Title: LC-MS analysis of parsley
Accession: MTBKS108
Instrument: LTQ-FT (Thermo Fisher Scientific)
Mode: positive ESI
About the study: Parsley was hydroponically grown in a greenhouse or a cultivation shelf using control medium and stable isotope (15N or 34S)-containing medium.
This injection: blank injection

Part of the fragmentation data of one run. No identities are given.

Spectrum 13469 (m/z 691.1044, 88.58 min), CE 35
major [over 10%]: 360.1008, 387.3560, 416.4237, 419.3914, 421.4017, 629.6194, 632.6631, 648.6309, 649.6136, 655.5746, 663.4734, 672.6485, 673.7034, 681.7018 | minor [up to 10%]: 401.3905, 447.1482, 494.2772, 544.9977, 573.5153, 636.8582, 646.7839, 656.4774

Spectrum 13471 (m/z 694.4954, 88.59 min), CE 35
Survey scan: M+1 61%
major [over 10%]: 663.3978 | minor [up to 10%]: 607.5046

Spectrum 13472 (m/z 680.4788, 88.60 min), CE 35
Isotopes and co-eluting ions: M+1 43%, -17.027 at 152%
major [over 10%]: 311.3053, 328.2257, 382.2953, 429.3783, 435.4297, 451.3812, 493.4302, 538.5447, 557.4285, 566.9146, 593.5417, 621.4200, 623.6079, 627.4677, 635.3509, 636.3535, 644.7350, 662.2544, 662.9857, 663.6932, 672.3965, 676.0256

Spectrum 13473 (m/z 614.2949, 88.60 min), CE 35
major [over 10%]: 287.1535, 303.2195, 391.9420, 423.1127, 473.9767, 475.3309, 476.8964, 509.5681, 512.6110, 527.6967, 539.8522, 553.4893, 556.3016, 567.5517, 568.5108, 572.9714, 581.6376, 583.0744, 595.5015, 596.6691, 597.4490, 603.3463

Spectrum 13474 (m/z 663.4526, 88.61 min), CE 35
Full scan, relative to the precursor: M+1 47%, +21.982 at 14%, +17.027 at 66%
major [over 10%]: 551.4510, 552.3347, 553.3813, 608.3111, 609.4617 | minor [up to 10%]: 496.2969, 646.8618

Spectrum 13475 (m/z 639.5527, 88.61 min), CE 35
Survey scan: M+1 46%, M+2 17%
major [over 10%]: 387.2307, 389.3624, 391.2659, 406.9426, 593.2973, 611.6942, 616.9164, 620.7466, 621.4375 | minor [up to 10%]: 187.0666, 219.2165, 271.1595, 369.3094, 370.9022, 388.2797, 450.2516, 467.3423, 578.8677, 603.6974, 606.7492, 615.9003, 622.3957

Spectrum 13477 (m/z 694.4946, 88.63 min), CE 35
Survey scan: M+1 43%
major [over 10%]: 663.4685 | minor [up to 10%]: 607.4656

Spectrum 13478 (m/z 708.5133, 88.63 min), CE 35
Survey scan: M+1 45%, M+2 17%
major [over 10%]: 607.3054, 663.3698 | minor [up to 10%]: 691.4883

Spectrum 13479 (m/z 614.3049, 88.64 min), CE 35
major [over 10%]: 263.0600, 311.2185, 329.3815, 351.2169, 352.0242, 355.0475, 369.1045, 441.3637, 468.2645, 489.6699, 509.7435, 515.6240, 525.6526, 539.2070, 555.5294, 567.5877, 568.4330, 578.3920, 595.6586, 596.3996, 597.4766, 604.7839

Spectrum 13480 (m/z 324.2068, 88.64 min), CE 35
major [over 10%]: 268.1727

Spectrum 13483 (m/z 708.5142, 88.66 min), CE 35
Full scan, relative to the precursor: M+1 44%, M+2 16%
major [over 10%]: 607.4587, 663.4214, 691.5075

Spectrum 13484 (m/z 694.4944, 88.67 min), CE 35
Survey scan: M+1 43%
major [over 10%]: 663.3906, 664.4896 | minor [up to 10%]: 607.3544, 608.5231

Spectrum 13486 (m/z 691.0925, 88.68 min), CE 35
major [over 10%]: 358.0074, 401.2590, 406.0399, 423.2404, 474.3184, 576.1619, 578.3854, 584.2058, 605.8992, 630.7209, 631.7736, 632.8665, 633.6691, 646.7744, 647.4506, 649.6226, 664.1552, 672.4794, 673.3647, 674.2917 | minor [up to 10%]: 447.2303, 478.7043

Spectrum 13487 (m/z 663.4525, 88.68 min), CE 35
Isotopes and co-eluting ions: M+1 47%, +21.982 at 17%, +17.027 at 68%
major [over 10%]: 552.3300, 553.4340, 607.6968, 608.4205, 609.3492 | minor [up to 10%]: 496.5356, 497.3708, 551.3425, 646.8878, 647.7013

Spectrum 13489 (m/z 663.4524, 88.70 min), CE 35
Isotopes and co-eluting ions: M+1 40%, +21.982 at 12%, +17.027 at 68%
major [over 10%]: 551.3095, 607.3680 | minor [up to 10%]: 495.3201

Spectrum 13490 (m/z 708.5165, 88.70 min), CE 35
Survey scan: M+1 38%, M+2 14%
major [over 10%]: 607.4695, 663.3782, 691.4039

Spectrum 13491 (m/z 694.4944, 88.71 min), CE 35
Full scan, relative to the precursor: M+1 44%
major [over 10%]: 663.4377, 664.5274 | minor [up to 10%]: 607.4115, 608.3408, 677.2599

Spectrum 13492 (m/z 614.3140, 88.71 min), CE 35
major [over 10%]: 194.9128, 313.0952, 317.8813, 375.1883, 403.4279, 425.3288, 483.5399, 497.3699, 515.4500, 554.8963, 556.3995, 557.4193, 567.7602, 568.9363, 572.8331, 577.3067, 578.9762, 583.2227, 590.5834, 595.4893, 596.6067, 604.4572

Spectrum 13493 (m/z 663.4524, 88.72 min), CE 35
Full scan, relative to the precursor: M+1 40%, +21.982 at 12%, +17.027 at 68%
major [over 10%]: 552.2567, 553.3412, 607.6261, 608.3882, 609.4966 | minor [up to 10%]: 496.3297, 647.3224

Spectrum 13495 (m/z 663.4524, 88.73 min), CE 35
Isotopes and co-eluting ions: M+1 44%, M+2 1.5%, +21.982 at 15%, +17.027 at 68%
major [over 10%]: 551.3022, 607.3553 | minor [up to 10%]: 495.3279

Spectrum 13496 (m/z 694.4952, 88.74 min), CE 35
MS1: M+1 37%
major [over 10%]: 663.4374, 664.4239 | minor [up to 10%]: 607.4467, 608.4445, 677.1663

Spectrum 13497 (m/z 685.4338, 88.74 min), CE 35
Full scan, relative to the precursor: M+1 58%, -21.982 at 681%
major [over 10%]: 221.0919, 251.1630, 409.1626, 431.4750, 481.5648, 485.3020, 535.5923, 580.3220, 599.1105, 611.5422, 617.3990, 621.1193, 625.9963, 627.7780, 631.6644, 642.5582, 649.5473, 653.8386, 664.2843, 666.7971, 667.5538, 668.2442

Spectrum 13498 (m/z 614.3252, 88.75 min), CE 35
major [over 10%]: 271.1602, 331.2020, 441.0225, 448.9192, 473.2661, 474.2776, 492.3672, 497.6578, 511.0311, 524.7225, 527.2454, 539.7260, 553.8522, 556.2489, 566.1093, 567.8572, 569.7927, 573.1810, 590.8712, 595.5182, 596.4190, 597.4317

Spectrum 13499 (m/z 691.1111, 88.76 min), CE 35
major [over 10%]: 306.7507, 319.3951, 505.3361, 521.4926, 583.5491, 605.7467, 629.4442, 631.4592, 633.6733, 645.3004, 647.5046, 654.8484, 672.3558, 673.6368 | minor [up to 10%]: 309.2543, 378.3059, 482.4213, 516.9030, 517.7789, 593.0738, 615.9224, 657.0956

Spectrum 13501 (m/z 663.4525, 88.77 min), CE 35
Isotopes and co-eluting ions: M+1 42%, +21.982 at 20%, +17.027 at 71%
major [over 10%]: 551.3397, 607.3741 | minor [up to 10%]: 495.3498

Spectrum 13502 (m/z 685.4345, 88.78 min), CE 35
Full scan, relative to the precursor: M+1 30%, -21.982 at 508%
major [over 10%]: 430.1493, 440.4515, 477.7509, 527.3765, 596.2020, 599.0163, 630.1413, 649.4626, 651.8080, 664.4976, 666.6794, 667.4403, 668.4966 | minor [up to 10%]: 300.9107, 323.2321, 355.3285, 366.1616, 449.4377, 577.3007, 608.3005, 627.6641, 640.3365

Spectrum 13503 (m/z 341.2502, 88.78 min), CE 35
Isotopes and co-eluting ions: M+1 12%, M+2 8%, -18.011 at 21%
major [over 10%]: 323.2568 | minor [up to 10%]: 157.0239, 247.2384, 305.3137

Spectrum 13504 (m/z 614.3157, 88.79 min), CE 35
major [over 10%]: 250.7946, 310.9508, 351.3759, 389.0301, 465.4279, 479.7108, 500.4395, 523.4548, 532.2596, 537.2097, 549.4783, 550.8372, 563.4693, 567.7861, 573.0701, 577.2934, 578.1677, 578.9749, 590.5064, 595.4579, 596.4774, 605.2187

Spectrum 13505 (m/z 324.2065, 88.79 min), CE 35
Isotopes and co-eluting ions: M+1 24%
major [over 10%]: 268.1742

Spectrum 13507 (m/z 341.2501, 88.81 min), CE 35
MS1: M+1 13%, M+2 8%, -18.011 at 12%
major [over 10%]: 323.2773 | minor [up to 10%]: 247.2816

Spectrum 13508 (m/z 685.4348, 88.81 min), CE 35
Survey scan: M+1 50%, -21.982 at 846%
major [over 10%]: 224.9689, 265.1603, 369.1414, 381.0499, 429.8844, 431.2844, 440.3090, 441.3492, 481.3555, 515.5761, 585.3234, 598.1902, 625.2755, 626.4725, 628.6927, 640.8790, 643.8172, 649.0865, 658.2582, 666.7858, 667.6422, 668.6700

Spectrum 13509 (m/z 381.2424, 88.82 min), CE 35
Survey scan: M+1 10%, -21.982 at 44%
major [over 10%]: 363.2207 | minor [up to 10%]: 209.1590, 316.0536, 321.3268, 345.1990, 364.2089, 371.9168

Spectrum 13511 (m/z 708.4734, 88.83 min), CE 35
major [over 10%]: 607.4662, 663.3768, 691.3242 | minor [up to 10%]: 579.2586

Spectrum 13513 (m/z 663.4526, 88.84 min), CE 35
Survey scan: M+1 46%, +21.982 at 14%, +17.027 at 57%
major [over 10%]: 551.3395, 552.4321, 607.3951, 608.3828 | minor [up to 10%]: 495.3843

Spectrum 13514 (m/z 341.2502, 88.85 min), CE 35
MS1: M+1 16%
major [over 10%]: 323.2713 | minor [up to 10%]: 305.2592

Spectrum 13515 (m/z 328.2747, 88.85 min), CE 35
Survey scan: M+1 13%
major [over 10%]: 309.2383, 310.2506 | minor [up to 10%]: 129.0426, 143.0627, 144.0539, 153.8150, 155.0258, 214.1285, 216.0905, 227.0541, 228.1322, 249.1507, 250.2587, 282.2790, 292.2719

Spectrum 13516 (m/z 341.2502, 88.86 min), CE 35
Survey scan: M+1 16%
major [over 10%]: 324.2213, 325.2890 | minor [up to 10%]: 247.1988, 301.3096, 307.2776

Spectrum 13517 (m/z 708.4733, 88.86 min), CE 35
major [over 10%]: 607.4612, 663.3693, 691.3997

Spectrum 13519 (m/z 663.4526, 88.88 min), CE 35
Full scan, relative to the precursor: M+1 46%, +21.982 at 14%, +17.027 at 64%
major [over 10%]: 551.3564, 552.3745, 607.3917, 608.4598 | minor [up to 10%]: 495.3743, 496.3451

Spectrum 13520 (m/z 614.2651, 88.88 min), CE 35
major [over 10%]: 330.9055, 397.6774, 409.1603, 499.3441, 542.2559, 565.2587, 567.3554, 568.9345, 569.5984, 572.8222, 590.7388, 595.9164, 597.2829 | minor [up to 10%]: 277.0739, 319.1801, 325.2211, 433.2334, 511.2593, 532.7821, 538.5622, 557.4398, 582.2586

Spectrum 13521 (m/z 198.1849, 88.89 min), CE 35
major [over 10%]: 66.9438, 69.0223, 71.0046, 72.0537, 78.9272, 80.9825, 83.0002, 86.0360, 93.0148, 95.0624, 97.0155, 100.0520, 107.0231, 109.0895, 111.0315, 114.0834, 120.9960, 125.0437, 128.1275, 142.0782, 163.1339, 180.0322

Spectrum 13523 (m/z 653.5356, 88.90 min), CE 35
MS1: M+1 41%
major [over 10%]: 634.8022, 635.6146 | minor [up to 10%]: 383.3040, 387.3824, 389.2493, 425.2143, 593.5323, 617.9106

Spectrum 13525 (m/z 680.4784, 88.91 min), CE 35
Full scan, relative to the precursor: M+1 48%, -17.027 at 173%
major [over 10%]: 219.1281, 278.1920, 343.0854, 343.9321, 358.7772, 395.4214, 397.3997, 471.7581, 493.0905, 502.2517, 505.3041, 542.4979, 605.6810, 608.1399, 620.3631, 621.6388, 623.3723, 644.2191, 653.9979, 661.7820, 662.8143, 671.1030

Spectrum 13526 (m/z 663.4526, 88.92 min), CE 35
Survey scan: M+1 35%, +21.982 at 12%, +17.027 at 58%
major [over 10%]: 551.3392, 552.4278, 607.3749, 608.3765 | minor [up to 10%]: 495.3798, 496.4594

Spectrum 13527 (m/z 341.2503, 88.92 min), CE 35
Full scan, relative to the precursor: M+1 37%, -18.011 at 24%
major [over 10%]: 325.2829 | minor [up to 10%]: 108.9740, 247.1381, 249.1776, 301.2797, 307.3687

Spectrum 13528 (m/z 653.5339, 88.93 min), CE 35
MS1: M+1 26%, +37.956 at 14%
major [over 10%]: 635.5602 | minor [up to 10%]: 401.4097, 403.4344, 617.4874

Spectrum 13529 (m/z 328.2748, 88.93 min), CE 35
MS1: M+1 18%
major [over 10%]: 310.2824 | minor [up to 10%]: 111.0303, 128.9154, 143.0682, 154.9970, 213.1571, 214.2500, 227.1414, 228.1777, 230.0800, 234.0135, 249.1487, 281.2117, 282.1724, 292.2823, 297.2471

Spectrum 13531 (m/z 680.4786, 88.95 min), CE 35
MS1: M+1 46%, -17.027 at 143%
major [over 10%]: 287.1235, 349.3881, 406.2733, 420.3685, 483.1785, 532.5517, 550.6417, 564.4259, 619.8414, 620.6769, 634.3309, 636.3073, 637.9236, 644.2801, 644.9688, 648.5050, 649.7180, 654.0836, 661.6187, 662.5015, 663.6003, 670.9112

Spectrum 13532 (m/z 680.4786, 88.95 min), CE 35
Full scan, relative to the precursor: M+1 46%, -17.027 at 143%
major [over 10%]: 384.2532, 457.1766, 517.3502, 567.1866, 662.5872, 663.4628, 670.7021 | minor [up to 10%]: 267.0075, 385.3074, 425.7362, 430.5260, 435.6539, 461.4276, 479.4094, 491.5656, 503.2366, 549.3567, 582.1600, 593.5059, 607.4775, 627.8707, 645.1909

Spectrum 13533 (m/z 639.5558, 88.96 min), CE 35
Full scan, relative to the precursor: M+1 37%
major [over 10%]: 204.9054, 371.2117, 389.2967, 406.4254, 407.1391, 493.4867, 579.3858, 593.3102, 601.1124, 611.5851, 620.8693, 621.6767 | minor [up to 10%]: 351.3293, 386.9075, 393.3096, 437.4846, 438.7391, 479.2075, 607.4574, 610.7425, 622.5755, 629.9578

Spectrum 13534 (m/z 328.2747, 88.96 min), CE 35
major [over 10%]: 309.2455, 310.2856 | minor [up to 10%]: 131.0869, 143.0854, 213.1009, 214.1503, 227.1224, 228.1941, 249.2086, 250.2974, 282.3157, 292.2626, 297.2682

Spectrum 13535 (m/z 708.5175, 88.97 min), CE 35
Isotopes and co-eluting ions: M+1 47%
major [over 10%]: 607.3643, 608.4362, 663.4822, 664.4642, 691.3198, 692.3006

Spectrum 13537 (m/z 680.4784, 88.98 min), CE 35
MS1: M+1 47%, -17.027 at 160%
major [over 10%]: 306.0430, 321.2352, 351.1796, 507.2919, 509.7256, 520.2617, 550.5444, 599.9435, 606.5801, 617.2751, 634.1741, 637.2676, 643.9101, 645.0228, 661.5152, 662.3725, 663.4883 | minor [up to 10%]: 409.1443, 578.5329, 626.6705, 649.6530, 659.2314

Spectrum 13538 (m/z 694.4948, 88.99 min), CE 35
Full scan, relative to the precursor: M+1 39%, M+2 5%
major [over 10%]: 663.4095 | minor [up to 10%]: 607.3727

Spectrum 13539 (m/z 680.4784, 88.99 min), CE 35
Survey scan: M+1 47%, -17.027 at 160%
major [over 10%]: 346.1152, 351.2972, 462.1972, 581.4843, 589.4500, 621.5444, 623.3838, 624.5353, 635.3702, 645.4626, 648.5026, 662.9034, 663.5905 | minor [up to 10%]: 326.8936, 405.3986, 423.3440, 429.7103, 516.6277, 592.4241, 607.4825, 619.5507, 626.0289

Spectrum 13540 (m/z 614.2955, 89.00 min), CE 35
major [over 10%]: 323.2803, 363.3414, 367.0219, 369.3602, 381.2404, 429.0355, 442.4698, 479.3317, 539.5394, 540.6909, 553.3088, 555.3076, 567.7305, 568.6949, 569.6939, 577.5025, 581.5817, 583.6694, 595.5071, 596.4882, 597.4462, 598.9628

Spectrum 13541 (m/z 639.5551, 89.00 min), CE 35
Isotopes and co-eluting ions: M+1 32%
major [over 10%]: 237.2433, 369.2636, 371.4419, 387.2759, 389.2811, 406.7731, 430.1217, 467.3997, 579.5429, 581.4967, 593.7455, 611.5561, 620.8769, 621.5838 | minor [up to 10%]: 347.2426, 373.1942, 395.4291, 425.3973, 464.6916, 471.5565, 491.5391, 493.3867

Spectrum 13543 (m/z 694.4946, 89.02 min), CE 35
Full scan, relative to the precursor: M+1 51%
major [over 10%]: 663.3972 | minor [up to 10%]: 607.3654

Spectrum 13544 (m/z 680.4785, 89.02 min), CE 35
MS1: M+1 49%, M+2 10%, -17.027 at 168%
major [over 10%]: 321.1841, 377.3325, 429.9968, 435.6505, 507.3970, 513.2433, 535.6914, 537.2778, 537.9256, 555.2025, 579.2932, 605.9797, 620.5325, 621.4191, 625.2988, 635.0306, 636.0267, 639.7125, 662.6954, 663.4141, 664.3746, 672.5915

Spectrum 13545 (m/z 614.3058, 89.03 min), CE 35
major [over 10%]: 299.2011, 306.2112, 360.4241, 379.4451, 391.7253, 409.1312, 464.4904, 465.5349, 470.4425, 517.2374, 525.3018, 539.4919, 553.2639, 555.5810, 567.6192, 572.1896, 572.9942, 577.6881, 595.5260, 596.4814, 597.2985, 605.3419

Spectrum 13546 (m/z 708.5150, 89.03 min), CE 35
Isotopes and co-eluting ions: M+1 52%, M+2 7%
major [over 10%]: 607.2875, 608.4738, 663.4449, 664.4872, 691.2859 | minor [up to 10%]: 692.4520

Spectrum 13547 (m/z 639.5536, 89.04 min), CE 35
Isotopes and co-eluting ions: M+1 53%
major [over 10%]: 369.2944, 371.3557, 387.3464, 389.2940, 406.9647, 579.3306, 603.4493, 611.5290, 620.7178, 621.5226, 622.4723 | minor [up to 10%]: 186.9879, 204.9297, 367.3326, 405.2933, 408.0374, 437.4691, 523.3570, 539.2936, 553.4172, 582.9119, 623.9194

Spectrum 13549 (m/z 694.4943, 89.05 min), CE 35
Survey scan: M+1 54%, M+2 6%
major [over 10%]: 663.4161 | minor [up to 10%]: 607.4680
